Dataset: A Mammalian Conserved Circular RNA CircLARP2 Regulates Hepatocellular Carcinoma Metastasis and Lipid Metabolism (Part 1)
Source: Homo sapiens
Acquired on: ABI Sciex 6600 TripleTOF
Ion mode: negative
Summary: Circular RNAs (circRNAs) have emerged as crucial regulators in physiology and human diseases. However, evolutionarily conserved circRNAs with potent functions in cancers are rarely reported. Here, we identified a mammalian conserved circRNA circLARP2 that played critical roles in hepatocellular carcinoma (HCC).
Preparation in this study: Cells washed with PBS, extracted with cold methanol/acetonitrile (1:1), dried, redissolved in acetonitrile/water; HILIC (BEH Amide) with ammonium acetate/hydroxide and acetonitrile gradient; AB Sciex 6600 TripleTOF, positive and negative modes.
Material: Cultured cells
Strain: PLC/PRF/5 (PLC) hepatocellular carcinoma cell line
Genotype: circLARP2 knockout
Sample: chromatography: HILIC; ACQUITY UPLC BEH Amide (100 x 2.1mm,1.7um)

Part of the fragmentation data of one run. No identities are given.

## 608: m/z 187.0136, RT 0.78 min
mz[43.0004]=9
mz[61.9835]=4
mz[66.0003]=4
mz[66.0129]=4
mz[71.0132]=4
mz[79.9567]=9
mz[107.0485]=17
mz[114.0250]=4
mz[115.0190]=100
mz[129.0549]=4

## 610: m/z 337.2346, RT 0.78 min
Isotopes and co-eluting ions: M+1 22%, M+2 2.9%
mz[59.0153]=4
mz[96.9656]=4
mz[129.0549]=5
mz[157.1227]=100
mz[255.2318]=11

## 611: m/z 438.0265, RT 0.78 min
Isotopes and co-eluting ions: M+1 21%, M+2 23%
mz[157.1227]=10
mz[353.0421]=100
mz[354.0540]=5
mz[375.0289]=16

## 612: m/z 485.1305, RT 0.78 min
mz[59.0153]=9
mz[61.9912]=9
mz[74.0043]=9
mz[111.0853]=9
mz[117.0350]=9
mz[129.0629]=18
mz[146.9709]=9
mz[171.0602]=9
mz[187.0169]=9
mz[192.0503]=99
mz[289.0945]=9
mz[298.9973]=18
mz[329.0403]=9
mz[333.1362]=9
mz[353.0448]=100
mz[375.0099]=9
mz[375.0316]=27

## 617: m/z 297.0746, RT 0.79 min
mz[96.9488]=19
mz[129.0563]=100
mz[183.0011]=39
mz[251.2334]=19
mz[264.9800]=19
mz[279.2220]=39

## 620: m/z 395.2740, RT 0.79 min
mz[59.0130]=10
mz[61.9911]=31
mz[96.9599]=10
mz[129.0515]=10
mz[157.1260]=10
mz[236.0878]=10
mz[236.1051]=10
mz[271.0714]=21
mz[309.1749]=10
mz[375.0337]=100
mz[375.2487]=21

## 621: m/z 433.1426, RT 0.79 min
mz[59.0087]=7
mz[59.0174]=7
mz[129.0547]=100
mz[153.0471]=7
mz[209.1168]=14
mz[281.0988]=36
mz[282.1080]=7
mz[374.2450]=14
mz[375.0201]=36
mz[375.0500]=22
mz[376.0303]=14
mz[395.2032]=7
mz[415.3107]=36
mz[415.3279]=36

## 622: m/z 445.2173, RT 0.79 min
mz[59.0120]=44
mz[129.0531]=97
mz[151.0338]=15
mz[156.9904]=15
mz[220.1395]=29
mz[221.1476]=100
mz[222.1559]=15
mz[231.1717]=15
mz[236.1094]=83
mz[237.1101]=29
mz[275.1561]=29
mz[281.1035]=29
mz[293.1626]=29
mz[293.1771]=29
mz[317.2844]=15
mz[371.0578]=44
mz[373.1883]=29
mz[415.3050]=29

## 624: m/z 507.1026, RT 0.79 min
mz[61.9889]=8
mz[174.0538]=8
mz[353.0416]=24
mz[355.0324]=16
mz[355.0642]=100
mz[371.0335]=8
mz[375.0337]=47
mz[376.0303]=8
mz[376.0494]=8
mz[377.0174]=16
mz[377.0337]=24
mz[445.2341]=8
mz[505.3849]=8

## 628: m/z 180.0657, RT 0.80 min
mz[61.9922]=4
mz[79.9590]=100

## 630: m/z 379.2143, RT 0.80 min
mz[79.9590]=8
mz[93.0363]=10
mz[96.9613]=5
mz[195.0467]=9
mz[273.1018]=5
mz[289.0774]=5
mz[353.0495]=100
mz[379.2141]=8

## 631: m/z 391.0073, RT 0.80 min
mz[59.0130]=21
mz[59.0174]=21
mz[61.9900]=21
mz[74.0042]=10
mz[96.9557]=10
mz[96.9668]=10
mz[112.9829]=10
mz[129.0531]=21
mz[146.9587]=10
mz[192.0383]=10
mz[195.0447]=10
mz[221.1518]=10
mz[243.0735]=10
mz[271.0761]=31
mz[273.0879]=21
mz[353.0468]=100
mz[379.2224]=21
mz[391.0020]=100

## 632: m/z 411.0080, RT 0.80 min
mz[353.0442]=100
mz[375.0364]=45
mz[375.0691]=5
mz[390.9881]=8

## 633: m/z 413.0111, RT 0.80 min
mz[271.0784]=8
mz[353.0442]=97
mz[354.0429]=8
mz[355.0668]=44
mz[375.0256]=100
mz[377.0201]=16

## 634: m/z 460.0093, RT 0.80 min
mz[61.9911]=20
mz[129.0595]=20
mz[129.0930]=5
mz[130.0623]=15
mz[135.9640]=5
mz[146.9570]=5
mz[146.9706]=10
mz[157.1260]=10
mz[300.0400]=5
mz[344.1559]=5
mz[353.0416]=15
mz[354.0429]=10
mz[355.0748]=10
mz[375.0283]=100
mz[376.0303]=5
mz[413.2001]=5

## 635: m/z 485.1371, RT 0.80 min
mz[59.0174]=6
mz[74.0079]=25
mz[111.0837]=6
mz[129.0579]=25
mz[146.9621]=6
mz[171.0655]=12
mz[192.0480]=100
mz[193.0463]=6
mz[281.1035]=6
mz[289.0941]=12
mz[333.1100]=6
mz[344.0803]=6
mz[375.0201]=25
mz[460.3238]=6

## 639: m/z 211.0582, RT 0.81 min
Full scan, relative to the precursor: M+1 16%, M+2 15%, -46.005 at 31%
mz[59.0175]=33
mz[78.9597]=33
mz[79.9592]=33
mz[80.9574]=33
mz[96.9587]=33
mz[125.0134]=33
mz[129.0565]=100
mz[129.0933]=33

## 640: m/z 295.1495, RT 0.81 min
mz[59.0121]=33
mz[79.9579]=33
mz[92.9281]=33
mz[96.9628]=33
mz[112.9846]=33
mz[129.0518]=100
mz[221.1418]=33
mz[222.1564]=100
mz[223.1565]=67
mz[238.1026]=33

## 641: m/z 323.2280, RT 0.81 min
mz[42.0001]=100
mz[59.0132]=33
mz[61.9912]=67
mz[79.9554]=67
mz[96.9531]=33
mz[129.0534]=67
mz[143.1160]=67
mz[157.1175]=33
mz[171.1320]=33
mz[181.1226]=33
mz[197.0519]=33
mz[198.1580]=33
mz[222.1396]=33
mz[227.1964]=33
mz[305.2080]=33
mz[305.2252]=67

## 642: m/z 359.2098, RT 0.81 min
mz[59.0164]=100
mz[61.9879]=50
mz[121.0269]=50
mz[129.0502]=50
mz[277.2186]=50
mz[299.0071]=50
mz[305.2055]=50

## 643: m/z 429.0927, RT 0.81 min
mz[59.0142]=45
mz[61.9879]=15
mz[100.9350]=10
mz[129.0518]=25
mz[129.0613]=15
mz[156.9977]=10
mz[197.0085]=15
mz[220.1462]=43
mz[271.0766]=10
mz[277.0221]=10
mz[277.1531]=10
mz[298.9949]=20
mz[353.0343]=15
mz[353.0555]=15
mz[355.0728]=10
mz[371.0586]=100
mz[390.9944]=10
mz[429.0947]=52

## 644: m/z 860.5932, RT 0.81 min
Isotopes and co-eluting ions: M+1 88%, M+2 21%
mz[129.0581]=100
mz[298.9949]=12
mz[353.0396]=6
mz[355.0622]=6
mz[371.0586]=18
mz[375.0317]=6
mz[429.0888]=12
mz[429.2839]=6
mz[687.5293]=6
mz[688.5465]=12
mz[716.5001]=12
mz[716.5264]=6
mz[860.5911]=55

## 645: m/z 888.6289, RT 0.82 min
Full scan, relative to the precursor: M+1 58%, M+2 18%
mz[129.0565]=100
mz[281.0970]=6
mz[716.5076]=6
mz[744.5535]=15
mz[744.5803]=8
mz[860.5911]=10
mz[888.6276]=59

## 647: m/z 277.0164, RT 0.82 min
mz[79.9592]=9
mz[80.9663]=7
mz[93.0365]=100

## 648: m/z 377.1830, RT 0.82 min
mz[61.9868]=36
mz[61.9935]=18
mz[79.9554]=36
mz[93.0352]=36
mz[96.9614]=100
mz[129.0549]=54
mz[146.9675]=36
mz[157.1210]=18
mz[205.1656]=36
mz[221.1501]=18
mz[221.1627]=18
mz[243.0783]=18
mz[271.0928]=18
mz[273.0791]=18
mz[277.1718]=36
mz[281.2549]=36
mz[297.2384]=36

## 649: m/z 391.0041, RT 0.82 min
mz[59.0153]=15
mz[60.0180]=5
mz[61.9879]=5
mz[74.0056]=11
mz[79.9592]=3
mz[96.9642]=5
mz[119.9472]=3
mz[129.0549]=8
mz[146.9692]=11
mz[192.0445]=13
mz[195.1413]=5
mz[236.0991]=3
mz[243.0783]=3
mz[271.0697]=5
mz[284.2745]=3
mz[297.2142]=3
mz[377.1955]=5
mz[391.0055]=100

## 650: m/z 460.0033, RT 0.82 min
mz[61.9890]=18
mz[116.9302]=6
mz[119.9442]=6
mz[129.0565]=12
mz[146.9658]=12
mz[192.0425]=6
mz[204.9222]=6
mz[375.0263]=100
mz[375.0780]=6
mz[376.0284]=18
mz[390.9972]=18
mz[391.0138]=6

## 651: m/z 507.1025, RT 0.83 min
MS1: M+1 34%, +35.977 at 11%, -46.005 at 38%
mz[61.9879]=5
mz[129.0565]=11
mz[174.0505]=5
mz[187.0092]=5
mz[262.0313]=5
mz[281.0852]=5
mz[281.2384]=5
mz[282.2478]=11
mz[353.9405]=5
mz[354.0436]=11
mz[354.0647]=5
mz[355.0622]=100
mz[356.0505]=11
mz[356.0664]=11
mz[375.0209]=16
mz[375.0426]=11
mz[376.0311]=16
mz[377.0290]=27

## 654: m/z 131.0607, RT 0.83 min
mz[83.9351]=33
mz[100.9405]=100

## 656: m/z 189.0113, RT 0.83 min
mz[79.9591]=100
mz[82.9557]=100
mz[109.0215]=100
mz[145.0385]=100

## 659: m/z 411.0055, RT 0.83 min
mz[129.0516]=5
mz[333.2975]=5
mz[353.0550]=56
mz[375.0285]=100
mz[376.0414]=5

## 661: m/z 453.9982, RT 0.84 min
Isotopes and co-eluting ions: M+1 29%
mz[93.0323]=6
mz[100.9391]=6
mz[129.0532]=6
mz[283.2682]=6
mz[353.0497]=100
mz[354.0616]=6
mz[371.0608]=11
mz[372.0710]=6
mz[375.0176]=11
mz[378.0277]=6
mz[390.9939]=17
mz[429.0737]=6
mz[429.0912]=11
mz[429.2891]=6

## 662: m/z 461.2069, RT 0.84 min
mz[79.9553]=20
mz[99.0087]=20
mz[129.0564]=60
mz[151.0374]=20
mz[209.1596]=40
mz[236.0987]=20
mz[309.1726]=20
mz[353.0338]=60
mz[353.0497]=100
mz[354.0404]=20
mz[376.0224]=40
mz[376.0333]=20
mz[376.0469]=20
mz[377.0339]=40
mz[429.0941]=20

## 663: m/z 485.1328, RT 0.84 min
mz[74.0115]=40
mz[129.0596]=40
mz[192.0462]=100
mz[209.1535]=20
mz[236.0966]=20
mz[255.1171]=20
mz[289.0847]=20
mz[298.9799]=20
mz[353.0444]=20
mz[376.0251]=20
mz[377.0339]=20
mz[390.9966]=20
mz[485.1385]=40

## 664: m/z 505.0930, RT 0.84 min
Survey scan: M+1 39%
mz[353.0470]=69
mz[375.0285]=100

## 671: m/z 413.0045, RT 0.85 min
mz[59.0163]=6
mz[61.9834]=6
mz[129.0516]=6
mz[197.0615]=6
mz[220.1396]=6
mz[220.1521]=12
mz[221.1519]=24
mz[236.0966]=6
mz[261.0266]=6
mz[271.0670]=12
mz[271.0786]=6
mz[278.2861]=6
mz[283.0790]=6
mz[353.0576]=30
mz[355.0511]=32
mz[375.0312]=100
mz[377.0230]=12
mz[377.0339]=18

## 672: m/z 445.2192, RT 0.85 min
mz[71.0167]=12
mz[129.0548]=50
mz[220.1333]=12
mz[220.1479]=25
mz[221.1561]=62
mz[236.1074]=100
mz[237.1081]=12
mz[275.1656]=25
mz[277.0171]=12
mz[287.0695]=12
mz[293.1628]=25
mz[353.0365]=12
mz[353.0550]=12
mz[355.0458]=12
mz[355.0564]=25
mz[371.0526]=38
mz[372.1849]=12
mz[375.0149]=12

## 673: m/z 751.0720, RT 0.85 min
mz[129.0580]=33
mz[209.1129]=33
mz[221.1456]=33
mz[236.1052]=67
mz[293.1724]=33
mz[355.0352]=33
mz[375.0231]=67
mz[375.0339]=33
mz[445.2047]=67
mz[751.0770]=100

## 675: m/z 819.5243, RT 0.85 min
mz[61.9890]=18
mz[116.9270]=12
mz[255.2293]=6
mz[281.2403]=18
mz[282.2474]=6
mz[283.2445]=6
mz[327.2252]=12
mz[327.2353]=6
mz[375.0285]=6
mz[491.2672]=6
mz[564.3112]=6
mz[744.5717]=12
mz[745.5535]=100
mz[745.5804]=53
mz[746.5591]=6
mz[768.5527]=6
mz[773.5392]=82
mz[774.5244]=18

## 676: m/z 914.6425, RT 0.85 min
mz[119.9440]=6
mz[129.0548]=79
mz[155.0003]=6
mz[281.2545]=13
mz[565.3364]=6
mz[699.5287]=6
mz[742.5486]=13
mz[745.5074]=13
mz[745.5420]=32
mz[746.5053]=13
mz[770.5680]=26
mz[773.4884]=13
mz[773.5236]=32
mz[774.5517]=13
mz[819.5126]=100
mz[819.5891]=19
mz[820.5105]=26
mz[914.6415]=63

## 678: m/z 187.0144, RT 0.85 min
mz[43.0003]=31
mz[57.9610]=8
mz[71.0131]=8
mz[71.0167]=8
mz[107.0513]=16
mz[115.0203]=100

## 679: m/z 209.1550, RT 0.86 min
mz[61.9889]=67
mz[79.9565]=33
mz[80.9636]=33
mz[82.9428]=33
mz[96.9571]=33
mz[97.0651]=33
mz[105.9535]=67
mz[107.0469]=33
mz[115.0218]=100
mz[120.0163]=33
mz[129.0563]=33
mz[139.0170]=33
mz[150.0752]=33
mz[152.0804]=33
mz[193.1146]=33

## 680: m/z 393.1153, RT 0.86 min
mz[59.0152]=25
mz[61.9878]=13
mz[96.9530]=13
mz[96.9640]=25
mz[115.0414]=13
mz[129.0595]=25
mz[146.9672]=13
mz[192.0441]=13
mz[198.0686]=13
mz[220.1395]=13
mz[241.0753]=100
mz[255.2404]=13
mz[271.0738]=13
mz[375.0120]=13
mz[375.0310]=50
mz[376.0549]=13

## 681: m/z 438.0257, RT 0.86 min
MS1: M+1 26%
mz[353.0442]=100
mz[354.0587]=5
mz[375.0283]=21

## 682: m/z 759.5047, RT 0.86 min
mz[281.2425]=8
mz[353.0468]=100
mz[375.0229]=16
mz[685.4993]=27
mz[685.5692]=8
mz[699.5469]=12
mz[699.5766]=8
mz[759.5027]=33

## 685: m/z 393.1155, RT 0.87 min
mz[59.0130]=22
mz[61.9867]=13
mz[71.9898]=5
mz[74.0042]=13
mz[75.0085]=5
mz[83.9273]=5
mz[96.9488]=9
mz[96.9640]=13
mz[115.0399]=13
mz[129.0547]=9
mz[146.9672]=9
mz[151.0062]=5
mz[163.8849]=5
mz[171.0508]=5
mz[192.0558]=9
mz[198.0706]=9
mz[241.0731]=100
mz[375.0310]=18

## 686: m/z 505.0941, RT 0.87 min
mz[353.0495]=54
mz[375.0229]=100
mz[376.0303]=5

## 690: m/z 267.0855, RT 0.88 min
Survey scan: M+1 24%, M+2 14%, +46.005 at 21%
mz[61.9845]=33
mz[68.9923]=33
mz[80.9143]=33
mz[96.9572]=33
mz[96.9655]=67
mz[115.0399]=100
mz[129.0580]=67
mz[179.0801]=33

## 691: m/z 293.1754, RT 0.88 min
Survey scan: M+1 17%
mz[71.0167]=4
mz[192.1143]=12
mz[193.1616]=6
mz[220.1459]=55
mz[221.1540]=100
mz[236.1074]=33

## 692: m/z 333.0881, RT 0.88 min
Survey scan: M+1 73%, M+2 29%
mz[74.0055]=44
mz[171.0564]=6
mz[192.0423]=6
mz[192.0540]=8
mz[192.1104]=8
mz[205.1292]=6
mz[218.0888]=6
mz[220.1480]=46
mz[221.1561]=100
mz[236.1096]=20

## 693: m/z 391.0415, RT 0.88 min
mz[59.0109]=25
mz[61.9867]=25
mz[74.0103]=100
mz[96.9558]=25
mz[96.9641]=25
mz[129.0532]=75
mz[146.9673]=50
mz[192.0501]=75
mz[221.1540]=50
mz[250.0079]=25
mz[271.0693]=50

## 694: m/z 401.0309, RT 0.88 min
mz[61.9879]=8
mz[79.9528]=16
mz[79.9578]=8
mz[146.9622]=8
mz[157.1261]=8
mz[170.1131]=8
mz[171.0380]=8
mz[174.0576]=8
mz[224.0660]=8
mz[243.0715]=8
mz[287.1338]=8
mz[301.0585]=16
mz[327.0244]=8
mz[329.0476]=100
mz[329.0731]=8
mz[371.0310]=8
mz[390.9995]=16
mz[391.0189]=8

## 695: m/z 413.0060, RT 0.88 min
mz[59.0163]=10
mz[78.9146]=10
mz[79.9578]=10
mz[129.0564]=20
mz[329.0374]=20
mz[329.0502]=10
mz[335.2963]=10
mz[353.0444]=65
mz[354.0590]=10
mz[355.0379]=10
mz[355.0565]=40
mz[355.0724]=30
mz[375.0231]=100
mz[376.0279]=10
mz[377.0067]=20
mz[377.0367]=20

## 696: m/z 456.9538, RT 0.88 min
mz[100.9292]=8
mz[353.0444]=100
mz[354.0431]=11
mz[355.0406]=15
mz[355.0670]=8
mz[372.0602]=8
mz[375.0313]=30
mz[375.0530]=8
mz[377.0258]=8
mz[413.1918]=8

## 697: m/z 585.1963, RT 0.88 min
mz[61.9845]=25
mz[129.0532]=50
mz[146.9673]=25
mz[156.9993]=25
mz[255.2271]=25
mz[281.1013]=100
mz[353.0154]=25
mz[353.0418]=75
mz[355.0432]=50
mz[375.0068]=75
mz[375.0340]=25
mz[457.3053]=25

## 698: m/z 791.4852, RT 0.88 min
mz[61.9890]=20
mz[129.0580]=20
mz[253.2152]=40
mz[254.2157]=20
mz[255.2316]=20
mz[281.0919]=40
mz[283.2587]=20
mz[353.0418]=20
mz[432.9945]=20
mz[585.2540]=20
mz[716.5067]=20
mz[717.4812]=20
mz[717.5226]=100
mz[791.4785]=80

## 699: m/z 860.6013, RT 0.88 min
mz[129.0532]=100
mz[146.9571]=14
mz[327.2226]=14
mz[688.5198]=14
mz[716.4991]=14
mz[717.4925]=14
mz[717.5301]=41
mz[791.4785]=14
mz[791.5259]=41
mz[860.6024]=55

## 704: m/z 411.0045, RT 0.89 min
mz[93.0337]=7
mz[353.0524]=66
mz[375.0285]=100

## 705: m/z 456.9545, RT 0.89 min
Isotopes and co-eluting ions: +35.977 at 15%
mz[353.0444]=100
mz[354.0484]=5
mz[355.0512]=10
mz[372.0711]=5
mz[375.0313]=13

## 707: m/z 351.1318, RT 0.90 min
mz[61.9878]=5
mz[74.9623]=5
mz[79.9578]=17
mz[96.9599]=18
mz[129.0532]=8
mz[211.0375]=8
mz[220.1459]=8
mz[221.1582]=13
mz[236.1074]=17
mz[255.2270]=31
mz[259.0779]=5
mz[269.0580]=8
mz[270.0662]=8
mz[271.2313]=8
mz[278.1126]=5
mz[286.0656]=11
mz[287.0695]=100

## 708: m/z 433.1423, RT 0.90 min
mz[78.9209]=8
mz[80.9181]=7
mz[129.0564]=100
mz[153.0472]=7
mz[153.0629]=5
mz[209.1210]=15
mz[221.1540]=5
mz[281.0966]=50
mz[287.0718]=5
mz[351.0328]=21
mz[351.0486]=16
mz[375.0231]=37
mz[415.3109]=7

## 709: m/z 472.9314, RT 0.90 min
mz[59.0142]=7
mz[80.9169]=4
mz[129.0564]=9
mz[165.8896]=4
mz[169.0481]=4
mz[221.1498]=4
mz[236.1052]=7
mz[281.1060]=9
mz[293.1700]=4
mz[353.0418]=100
mz[354.0457]=9
mz[355.0459]=9
mz[371.0526]=50
mz[375.0258]=9
mz[388.2480]=7
mz[391.0022]=13
mz[433.3366]=4

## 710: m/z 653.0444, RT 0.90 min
mz[353.0497]=100
mz[354.0457]=7
mz[371.0472]=7
mz[375.0258]=14
mz[473.2932]=7

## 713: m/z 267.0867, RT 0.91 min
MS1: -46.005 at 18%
mz[61.9878]=67
mz[96.9613]=100
mz[98.9626]=67
mz[99.9238]=33
mz[115.0414]=100
mz[129.0532]=67

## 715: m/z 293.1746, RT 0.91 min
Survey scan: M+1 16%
mz[192.1124]=6
mz[220.1459]=52
mz[221.1561]=100
mz[236.1052]=33

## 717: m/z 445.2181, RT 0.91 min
mz[59.0152]=7
mz[71.0167]=13
mz[78.9171]=13
mz[78.9246]=7
mz[80.9169]=10
mz[129.0580]=25
mz[220.1396]=16
mz[221.1582]=100
mz[231.1761]=7
mz[236.0987]=75
mz[237.0994]=7
mz[243.1372]=7
mz[271.0878]=10
mz[293.1797]=16
mz[375.0285]=64
mz[375.0448]=10
mz[376.0387]=10
mz[445.2225]=16

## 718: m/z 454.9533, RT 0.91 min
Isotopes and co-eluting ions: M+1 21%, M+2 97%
mz[236.1009]=6
mz[353.0497]=100
mz[354.0457]=11
mz[375.0231]=10

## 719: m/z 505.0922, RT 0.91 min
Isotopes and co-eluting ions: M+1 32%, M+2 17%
mz[353.0418]=57
mz[354.0616]=8
mz[375.0258]=100
mz[376.0278]=6

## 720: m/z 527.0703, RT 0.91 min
mz[353.0523]=15
mz[375.0258]=100

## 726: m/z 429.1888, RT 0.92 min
mz[59.0121]=20
mz[78.9197]=40
mz[79.9579]=20
mz[99.9295]=40
mz[100.9321]=20
mz[121.0284]=20
mz[129.0565]=80
mz[134.0313]=20
mz[182.8247]=40
mz[277.0220]=20
mz[277.1460]=20
mz[283.2779]=20
mz[298.9948]=100
mz[355.0462]=20
mz[371.0449]=40
mz[371.0612]=40
mz[391.9952]=20
mz[401.1001]=20

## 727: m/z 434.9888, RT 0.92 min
mz[41.9974]=7
mz[74.0068]=7
mz[78.9197]=41
mz[80.9144]=13
mz[110.9876]=7
mz[123.0230]=7
mz[129.0565]=20
mz[160.8397]=13
mz[162.8382]=13
mz[192.0464]=13
mz[255.2363]=7
mz[299.0191]=7
mz[351.0174]=7
mz[351.0385]=7
mz[353.0474]=7
mz[375.0262]=100
mz[377.0180]=7

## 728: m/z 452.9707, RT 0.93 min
mz[78.9209]=40
mz[80.9119]=20
mz[129.0533]=40
mz[137.0248]=20
mz[146.9709]=20
mz[163.8978]=40
mz[192.0444]=20
mz[281.0003]=20
mz[351.0095]=20
mz[351.0306]=60
mz[352.0370]=100
mz[353.0342]=20
mz[353.0527]=60
mz[369.9982]=40
mz[375.0153]=40
mz[375.0371]=40
mz[434.9562]=20
mz[435.2962]=20

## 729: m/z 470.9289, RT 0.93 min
mz[182.8304]=6
mz[192.0483]=6
mz[353.0501]=100
mz[390.9998]=9
mz[391.0137]=6

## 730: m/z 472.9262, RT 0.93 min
mz[59.0164]=12
mz[78.9184]=8
mz[165.8952]=8
mz[353.0421]=100
mz[354.0514]=16
mz[355.0383]=8
mz[371.0530]=61
mz[390.9998]=8
mz[391.0165]=12
